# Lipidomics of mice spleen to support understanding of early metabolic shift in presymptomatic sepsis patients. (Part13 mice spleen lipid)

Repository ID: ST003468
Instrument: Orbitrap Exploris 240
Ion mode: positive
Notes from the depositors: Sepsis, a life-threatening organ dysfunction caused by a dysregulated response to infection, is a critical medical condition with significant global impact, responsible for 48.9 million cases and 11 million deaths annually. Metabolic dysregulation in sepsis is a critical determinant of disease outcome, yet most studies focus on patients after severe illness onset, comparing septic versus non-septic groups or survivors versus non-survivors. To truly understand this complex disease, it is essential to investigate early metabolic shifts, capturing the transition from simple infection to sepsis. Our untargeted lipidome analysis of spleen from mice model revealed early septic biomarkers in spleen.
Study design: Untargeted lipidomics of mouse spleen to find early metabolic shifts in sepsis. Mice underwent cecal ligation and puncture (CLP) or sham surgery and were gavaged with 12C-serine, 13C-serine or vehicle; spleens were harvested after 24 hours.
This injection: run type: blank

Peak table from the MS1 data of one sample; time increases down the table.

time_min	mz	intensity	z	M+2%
3.55	1014.253	6.8e4	-	-
3.56	926.689	6.3e4	-	-
3.57	566.176	1.0e5	-	-
3.57	567.177	6.4e4	1	-
3.57	1043.775	5.7e4	-	-
3.58	897.667	7.5e4	-	-
3.58	703.507	6.0e4	-	-
3.58	299.062	5.3e4	-	-
3.59	681.495	6.7e4	-	-
3.60	720.540	9.9e4	-	-
3.60	852.231	4.9e4	-	-
3.65	312.326	1.0e5	-	-
3.66	927.190	7.1e4	-	-
3.67	762.180	9.2e4	1	55
3.71	566.176	9.9e4	1	33
3.71	740.890	6.7e4	-	-
3.71	549.150	6.2e4	-	-
3.71	604.456	5.3e4	3	-
3.73	995.233	8.4e4	-	-
3.73	659.482	7.8e4	-	-
3.73	430.389	5.9e4	-	-
3.73	984.730	5.7e4	-	-
3.73	1101.817	5.4e4	-	-
3.73	1007.724	5.4e4	-	-
3.73	286.927	4.9e4	-	-
3.73	1071.793	4.8e4	2	-
3.74	739.887	1.4e5	3	-
3.74	720.875	1.3e5	3	-
3.74	759.234	1.1e5	-	-
3.74	759.903	1.1e5	-	-
3.74	615.455	9.7e4	2	-
3.74	637.468	7.5e4	-	-
3.74	731.536	6.3e4	-	-
3.74	585.443	5.4e4	3	-
3.74	1042.772	5.4e4	-	-
3.74	315.093	4.9e4	-	-
3.75	758.276	2.1e5	1	46
3.75	723.143	1.7e5	1	48
3.75	667.177	1.4e5	-	-
3.75	744.263	1.3e5	1	36
3.75	445.120	1.2e5	1	-
3.75	668.177	1.0e5	1	-
3.75	371.101	1.0e5	1	-
3.75	701.193	9.3e4	3	-
3.75	681.845	9.2e4	3	-
3.75	593.443	9.2e4	1	-
3.75	685.187	7.6e4	-	-
3.75	624.139	7.1e4	3	-
3.75	663.167	7.0e4	-	-
3.75	868.646	6.7e4	2	-
3.75	571.931	6.5e4	-	-
3.75	927.691	6.5e4	-	-
3.75	686.189	6.3e4	1	-
3.75	1130.336	6.2e4	-	-
3.75	725.522	5.9e4	-	-
3.75	653.908	5.8e4	-	-
3.75	554.427	5.4e4	-	-
3.75	223.064	5.2e4	-	-
3.75	639.398	5.1e4	-	-
3.75	1014.754	5.0e4	-	-
3.75	631.895	4.8e4	-	-
3.75	579.863	4.8e4	-	-
3.75	453.398	4.6e4	-	-
3.76	643.485	8.4e4	-	-
3.76	681.996	6.0e4	-	-
3.76	789.576	5.5e4	-	-
3.76	749.548	5.0e4	-	-
3.77	759.569	1.3e5	-	-
3.77	740.557	9.1e4	-	-
3.78	341.353	8.5e4	-	-
3.78	806.243	7.9e4	1	-
3.78	1013.751	6.1e4	-	-
3.81	637.971	5.1e4	-	-
3.86	612.163	8.3e4	1	51
3.94	360.324	5.2e4	-	-
3.99	779.251	8.6e4	-	-
3.99	1043.273	7.5e4	-	-
4.01	464.374	8.2e4	1	-
4.07	419.316	8.0e4	-	-
4.08	852.231	9.6e4	-	-
4.08	854.229	9.4e4	1	-
4.08	853.231	8.5e4	-	-
4.11	492.405	8.6e4	-	-
4.13	549.150	1.9e5	1	29
4.13	327.093	5.3e4	-	-
4.15	519.139	9.1e4	1	33
4.16	441.297	5.5e4	-	-
4.19	797.929	9.0e4	-	-
4.25	852.231	6.5e4	1	62
4.29	798.598	9.2e4	-	-
4.29	778.584	9.0e4	1	-
4.31	817.609	1.1e5	-	-
4.33	744.225	5.8e4	1	43
4.34	778.916	1.2e5	-	-
4.34	281.051	5.3e4	-	-
4.35	297.082	1.7e5	1	19
4.36	299.062	1.6e5	1	-
4.36	817.276	8.8e4	-	-
4.36	355.070	7.6e4	-	-
4.36	654.211	5.1e4	1	-
4.36	632.227	4.9e4	-	-
4.37	798.263	1.2e5	-	-
4.42	836.958	1.1e5	-	-
4.42	817.945	1.0e5	-	-
4.42	672.130	9.6e4	1	48
4.42	633.093	6.6e4	-	-
4.42	1246.421	5.4e4	-	-
4.43	549.150	1.8e5	1	31
4.44	569.175	4.8e4	-	-
4.46	552.197	1.3e5	1	34
4.49	857.615	6.4e4	1	-
4.50	829.584	1.8e5	1	-
4.50	843.602	5.9e4	1	-
4.55	798.932	5.0e4	-	-
4.56	616.160	6.7e4	-	-
4.63	837.200	6.7e4	1	41
4.65	856.975	5.6e4	-	-
4.66	646.988	5.1e4	-	-
4.73	815.593	4.8e4	-	-
4.75	818.282	1.0e5	-	-
4.75	646.737	9.6e4	-	-
4.75	836.625	9.4e4	1	-
4.75	855.971	8.0e4	3	-
4.75	660.997	6.3e4	-	-
4.76	875.653	1.1e5	-	-
4.76	837.292	9.9e4	-	-
4.76	797.161	9.6e4	1	51
4.76	748.543	8.7e4	-	-
4.76	836.200	7.0e4	-	-
4.76	682.180	6.2e4	-	-
4.76	742.196	5.7e4	-	-
4.77	832.295	1.7e5	1	57
4.77	741.195	6.8e4	-	-
4.77	803.244	6.7e4	-	-
4.77	513.824	5.5e4	-	-
4.77	632.227	5.1e4	-	-
4.77	498.452	4.8e4	-	-
4.78	661.248	8.8e4	-	-
4.78	819.283	6.2e4	1	-
4.78	675.507	4.9e4	-	-
4.78	623.803	4.7e4	3	-
4.80	875.318	8.2e4	1	-
4.81	640.195	1.3e5	1	38
4.81	731.534	5.0e4	-	-
4.82	875.987	1.0e5	-	-
4.95	895.669	5.5e4	-	-
4.97	610.403	2.0e5	1	-
4.97	537.313	7.0e4	1	-
4.97	582.371	6.1e4	-	-
4.98	661.496	6.0e4	-	-
4.99	447.346	5.7e4	-	-
5.00	686.181	7.2e4	1	44
5.02	894.666	6.8e4	-	-
5.03	676.009	6.1e4	-	-
5.14	895.000	1.0e5	-	-
5.14	818.592	4.9e4	-	-
5.17	675.759	5.8e4	-	-
5.20	926.250	6.0e4	1	80
5.21	895.334	7.6e4	-	-
5.22	914.682	7.2e4	-	-
5.31	914.013	5.9e4	3	-
5.31	690.019	5.0e4	-	-
5.32	445.120	9.1e4	1	26
5.33	462.147	1.8e5	1	24
5.33	728.699	4.8e4	-	-
5.34	760.549	4.8e4	-	-
5.36	915.016	6.1e4	-	-
5.41	690.269	6.8e4	-	-
5.42	623.169	9.6e4	1	39
5.42	668.226	7.4e4	1	-
5.43	933.694	8.1e4	-	-
5.45	704.779	7.9e4	-	-
5.45	705.030	6.6e4	-	-
5.45	745.710	4.8e4	-	-
5.50	818.242	5.1e4	-	-
5.52	746.044	5.7e4	-	-
5.53	738.540	5.0e4	-	-
5.57	755.552	5.0e4	-	-
5.59	934.029	6.7e4	-	-
5.63	933.360	7.0e4	-	-
5.64	953.376	8.3e4	-	-
5.66	765.057	5.9e4	2	-
5.66	719.038	5.4e4	-	-
5.67	719.290	7.0e4	-	-
5.70	952.708	7.1e4	3	-
5.70	748.380	5.7e4	-	-
5.70	772.563	5.2e4	-	-
5.70	953.711	4.9e4	-	-
5.71	714.215	1.3e5	1	-
5.71	746.149	7.9e4	1	68
5.71	740.877	6.3e4	-	-
5.72	241.204	2.3e5	-	-
5.72	470.369	2.3e5	1	-
5.72	936.568	2.1e5	1	-
5.72	332.331	2.1e5	-	-
5.72	788.479	2.1e5	1	-
5.72	654.332	2.0e5	-	-
5.72	700.427	2.0e5	1	-
5.72	660.489	1.9e5	-	-
5.72	672.411	1.8e5	1	-
5.72	543.340	1.8e5	2	-
5.72	521.327	1.8e5	2	-
5.72	644.495	1.8e5	-	-
5.72	656.401	1.7e5	1	-
5.72	602.448	1.7e5	1	-
5.72	704.516	1.7e5	1	-
5.72	832.506	1.7e5	1	-
5.72	557.349	1.7e5	-	-
5.72	612.375	1.6e5	1	-
5.72	499.314	1.6e5	2	-
5.72	491.309	1.6e5	2	-
5.72	952.578	1.6e5	-	-
5.72	535.335	1.6e5	2	-
5.72	287.269	1.6e5	-	-
5.72	579.362	1.6e5	2	-
5.72	513.322	1.5e5	2	-
5.72	628.384	1.5e5	1	-
5.72	980.595	1.5e5	1	-
5.72	908.552	1.5e5	-	-
5.72	331.248	1.5e5	-	-
5.72	646.474	1.4e5	1	-
5.72	864.526	1.4e5	1	-
5.72	587.367	1.4e5	2	-
5.72	690.498	1.4e5	-	-
5.72	810.602	1.4e5	2	-
5.72	568.348	1.4e5	-	-
5.72	565.855	1.3e5	2	-
5.72	731.536	1.3e5	-	-
5.72	609.381	1.3e5	2	-
5.72	876.531	1.3e5	-	-
5.72	628.500	1.2e5	-	-
5.72	631.393	1.2e5	2	-
5.72	1024.620	1.2e5	1	-
5.72	710.395	1.2e5	-	-
5.72	513.419	1.2e5	-	-
5.72	992.740	1.2e5	1	-
5.72	733.549	1.1e5	-	-
5.72	230.248	1.1e5	-	-
5.72	723.541	1.1e5	2	-
5.72	601.375	1.1e5	2	-
5.72	571.461	1.0e5	-	-
5.72	598.453	1.0e5	-	-
5.72	402.358	1.0e5	-	-
5.72	312.363	1.0e5	-	-
5.72	307.950	1.0e5	-	-
5.72	469.798	1.0e5	-	-
5.72	477.302	1.0e5	2	-
5.72	549.416	1.0e5	2	-
5.72	653.408	9.9e4	-	-
5.72	447.283	9.9e4	-	-
5.72	972.389	9.7e4	-	-
5.72	256.300	9.6e4	-	-
5.72	920.557	9.6e4	-	-
5.72	615.455	9.6e4	2	-
5.72	776.474	9.3e4	1	-
5.72	720.539	9.3e4	-	-
5.72	469.296	9.0e4	-	-
5.72	836.957	8.9e4	-	-
5.72	639.398	8.9e4	-	-
5.72	789.575	8.6e4	-	-
5.72	557.446	8.6e4	-	-
5.72	617.466	8.5e4	-	-
5.72	659.514	8.5e4	-	-
5.72	584.359	8.5e4	-	-
5.72	734.525	8.4e4	-	-
5.72	636.479	8.1e4	-	-
5.72	748.214	8.0e4	3	-
5.72	289.940	7.9e4	-	-
5.72	551.346	7.8e4	2	-
5.72	686.505	7.8e4	-	-
5.72	701.193	7.8e4	-	-
5.72	573.360	7.7e4	-	-
5.72	1068.649	7.5e4	-	-
5.72	595.372	7.5e4	2	-
5.72	662.497	7.4e4	3	-
5.72	527.404	7.4e4	-	-
5.72	926.688	7.4e4	-	-
5.72	637.468	7.4e4	2	-
5.72	1040.632	7.4e4	1	-
5.72	615.488	7.4e4	-	-
5.72	732.448	7.3e4	1	-
5.72	675.507	7.2e4	-	-
5.72	694.521	7.2e4	2	-
5.72	617.385	7.1e4	2	-
5.72	716.520	7.1e4	-	-
5.72	792.568	7.0e4	-	-
5.72	390.401	7.0e4	-	-
5.72	497.425	6.9e4	-	-
5.72	755.718	6.9e4	-	-
5.72	790.589	6.9e4	-	-
5.72	665.501	6.9e4	2	-
5.72	868.646	6.9e4	2	-
5.72	687.506	6.8e4	-	-
5.72	340.394	6.8e4	-	-
5.72	540.411	6.8e4	-	-
5.72	529.332	6.7e4	2	-
5.72	645.465	6.7e4	-	-
5.72	746.564	6.7e4	-	-
5.72	371.101	6.5e4	-	-
5.72	757.554	6.5e4	-	-
5.72	821.503	6.5e4	-	-
5.72	406.121	6.5e4	-	-
5.72	725.522	6.3e4	-	-
5.72	730.532	6.3e4	-	-
5.72	524.322	6.3e4	-	-
5.72	964.584	6.2e4	-	-
5.72	759.903	6.1e4	-	-
5.72	897.665	6.1e4	2	-
5.72	997.607	6.0e4	-	-
5.72	614.449	5.9e4	-	-
5.72	701.861	5.8e4	-	-
5.72	818.590	5.8e4	-	-
5.72	593.945	5.8e4	-	-
5.72	934.363	5.7e4	-	-
5.72	739.887	5.6e4	3	-
5.72	688.421	5.6e4	-	-
5.72	604.455	5.6e4	-	-
5.72	624.139	5.5e4	-	-
5.72	433.284	5.4e4	-	-
5.72	515.398	5.4e4	-	-
5.72	1013.750	5.3e4	2	-
5.72	628.464	5.3e4	-	-
5.72	779.251	5.3e4	-	-
5.72	585.477	5.3e4	-	-
5.72	765.392	5.2e4	-	-
5.72	705.281	5.2e4	-	-
5.72	696.438	5.1e4	-	-
5.72	496.385	5.0e4	-	-
5.72	782.403	4.9e4	-	-
5.72	441.362	4.9e4	-	-
5.72	697.435	4.8e4	-	-
5.72	505.390	4.8e4	-	-
5.72	955.707	4.7e4	2	-
5.72	275.278	4.6e4	-	-
5.73	740.708	6.5e4	-	-
5.73	748.047	6.1e4	-	-
5.73	723.697	4.7e4	3	-
5.74	719.540	7.1e4	-	-
5.75	742.245	5.6e4	1	-
5.76	973.057	6.2e4	-	-
5.76	972.055	5.9e4	-	-
5.78	716.214	6.5e4	-	-
5.80	723.864	5.4e4	-	-
5.80	758.054	4.9e4	-	-
5.81	733.801	9.2e4	-	-
5.81	758.221	7.1e4	-	-
5.82	775.065	5.8e4	-	-
5.82	721.207	4.6e4	-	-
5.85	757.887	4.9e4	-	-
5.88	626.216	8.2e4	1	37
5.89	972.724	8.0e4	-	-
5.92	750.883	4.9e4	-	-
5.95	440.410	5.7e4	-	-
5.96	750.550	6.6e4	-	-
5.97	767.561	7.1e4	-	-
5.98	910.218	5.6e4	1	67
6.01	767.393	6.2e4	-	-
6.04	774.898	6.3e4	-	-
6.07	847.604	1.1e5	1	-
6.09	784.405	4.7e4	-	-
6.11	748.812	5.1e4	-	-
6.12	760.223	8.6e4	3	-
6.12	991.736	7.7e4	-	-
6.12	777.068	7.1e4	-	-
6.12	992.070	6.9e4	-	-
6.13	767.894	5.9e4	-	-
6.13	847.419	4.8e4	-	-
6.14	748.311	7.2e4	-	-
6.14	734.051	7.0e4	-	-
6.15	770.231	4.9e4	-	-
6.16	879.285	2.2e5	1	49
6.16	752.718	7.0e4	2	-
6.16	767.728	6.0e4	-	-
6.16	682.179	5.7e4	3	-
6.16	748.060	5.3e4	2	-
6.16	871.181	5.3e4	1	71
6.16	991.402	5.0e4	-	-
6.17	906.314	1.2e5	1	71
6.17	784.572	7.1e4	3	-
6.17	892.297	6.4e4	-	-
6.17	879.642	6.3e4	-	-
6.17	760.056	6.0e4	3	-
6.17	757.718	5.1e4	-	-
6.17	726.030	4.7e4	-	-
6.18	777.234	9.6e4	-	-
6.18	777.402	5.9e4	-	-
6.18	794.245	5.5e4	-	-
6.18	748.546	4.8e4	-	-
6.19	784.739	7.0e4	-	-
6.19	752.885	5.4e4	-	-
6.19	743.211	4.9e4	-	-
6.19	801.750	4.7e4	-	-
6.20	992.406	5.1e4	-	-
6.25	770.063	6.3e4	-	-
6.30	1011.418	6.9e4	-	-
6.30	728.535	5.8e4	-	-
6.30	745.548	4.9e4	-	-
6.32	755.557	1.3e5	1	26
6.33	769.896	5.7e4	-	-
6.34	753.058	7.2e4	-	-
